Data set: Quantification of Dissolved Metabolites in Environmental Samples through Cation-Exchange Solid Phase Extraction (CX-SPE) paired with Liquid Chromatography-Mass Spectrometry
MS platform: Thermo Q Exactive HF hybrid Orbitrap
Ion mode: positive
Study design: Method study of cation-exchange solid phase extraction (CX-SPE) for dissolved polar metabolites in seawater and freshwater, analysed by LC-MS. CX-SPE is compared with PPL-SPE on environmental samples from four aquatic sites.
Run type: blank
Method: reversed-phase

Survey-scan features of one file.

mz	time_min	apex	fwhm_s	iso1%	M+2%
277.155	7.45	1.3e5	3	-	-
264.160	7.45	4.0e5	3	18	-
291.159	7.45	2.9e5	4	15	-
115.016	7.45	1.1e5	48	-	-
241.083	7.45	9.5e4	2	-	-
298.144	7.46	1.7e5	3	-	-
183.084	7.46	1.0e5	3	-	-
313.144	7.46	7.9e4	6	-	-
268.052	7.46	7.8e4	3	-	-
260.165	7.46	7.7e4	4	-	-
271.097	7.46	2.5e5	3	18	-
247.538	7.46	8.8e4	3	-	-
253.086	7.47	1.9e5	4	23	-
237.094	7.47	1.9e5	3	-	-
185.060	7.47	9.0e4	4	-	-
205.573	7.48	2.5e5	3	21	-
350.175	7.48	1.7e5	7	-	-
175.112	7.48	1.2e5	12	-	-
266.139	7.48	7.9e4	3	-	-
294.170	7.48	7.7e4	4	-	-
232.170	7.48	3.8e5	3	19	-
188.563	7.48	3.7e5	9	-	-
295.173	7.48	1.9e5	3	-	-
223.097	7.48	1.8e5	4	-	-
130.533	7.49	9.6e4	61	-	-
283.097	7.49	8.8e4	4	-	-
222.482	7.49	8.0e4	14	-	-
299.128	7.49	1.7e5	3	25	-
198.176	7.49	1.5e5	2	-	-
209.063	7.49	1.2e5	4	-	-
281.117	7.49	1.1e5	3	-	-
271.079	7.49	1.1e5	3	-	-
183.078	7.49	9.8e4	3	-	-
141.014	7.49	8.7e4	55	-	-
289.144	7.50	1.9e5	6	-	-
165.068	7.50	1.0e5	91	-	-
179.102	7.50	9.8e4	4	-	-
143.060	7.50	8.7e4	46	-	-
169.009	7.50	8.2e4	184	-	-
241.227	7.51	3.2e5	3	-	-
271.133	7.51	2.1e5	3	-	-
218.152	7.51	2.0e5	3	-	-
217.089	7.51	1.2e5	11	-	-
243.138	7.51	8.5e4	3	-	-
215.146	7.51	5.0e5	5	14	-
233.117	7.51	4.2e5	5	16	-
203.107	7.51	2.3e5	7	-	-
259.178	7.51	1.1e5	3	-	-
391.332	7.51	1.0e5	2	-	-
181.068	7.52	1.6e5	4	-	-
231.102	7.52	1.6e5	13	-	-
278.175	7.52	1.4e5	5	-	-
113.036	7.52	8.0e4	7	-	-
181.090	7.52	1.2e5	54	-	-
98.995	7.52	1.2e5	229	-	-
188.563	7.53	3.7e5	3	-	-
173.096	7.53	2.1e5	4	-	-
269.157	7.53	1.3e5	3	-	-
261.185	7.53	2.6e5	3	20	-
125.038	7.53	1.6e5	235	-	-
124.041	7.53	1.3e5	13	-	-
286.157	7.53	1.1e5	3	-	-
225.030	7.54	1.6e5	111	-	-
123.545	7.54	9.1e4	37	-	-
93.022	7.54	8.2e4	167	-	-
217.086	7.54	1.4e5	3	-	-
238.180	7.54	1.1e5	3	-	-
181.048	7.54	7.8e4	42	-	-
188.563	7.55	4.0e5	6	-	-
264.160	7.55	3.2e5	4	19	-
384.181	7.55	2.0e5	5	32	-
306.206	7.55	2.0e5	4	19	-
103.032	7.55	1.9e5	138	-	-
283.130	7.55	9.7e4	3	-	-
190.123	7.55	3.5e5	3	-	-
331.133	7.55	3.2e5	5	-	-
159.080	7.55	1.2e5	6	-	-
169.562	7.55	1.1e5	3	-	-
263.164	7.55	9.8e4	7	-	-
235.097	7.56	8.2e4	6	-	-
222.149	7.56	7.8e4	4	-	-
257.117	7.56	3.3e5	3	21	-
334.180	7.56	8.3e4	5	-	-
198.011	7.57	4.6e5	119	-	-
218.581	7.57	1.0e5	3	-	-
199.075	7.58	2.0e5	3	-	-
409.111	7.58	2.1e5	3	23	-
439.121	7.58	2.0e5	2	29	-
269.081	7.58	7.8e4	4	-	-
303.123	7.59	4.3e5	3	18	-
177.127	7.59	3.5e5	3	14	-
232.578	7.59	1.5e5	3	32	-
287.128	7.59	1.2e5	16	-	-
216.565	7.59	1.7e5	3	-	-
207.560	7.59	7.9e4	3	-	-
196.052	7.60	1.9e5	3	21	-
245.154	7.60	8.2e4	7	-	-
172.170	7.60	1.7e5	4	-	-
299.092	7.60	1.3e5	3	-	-
281.081	7.60	8.7e4	3	-	-
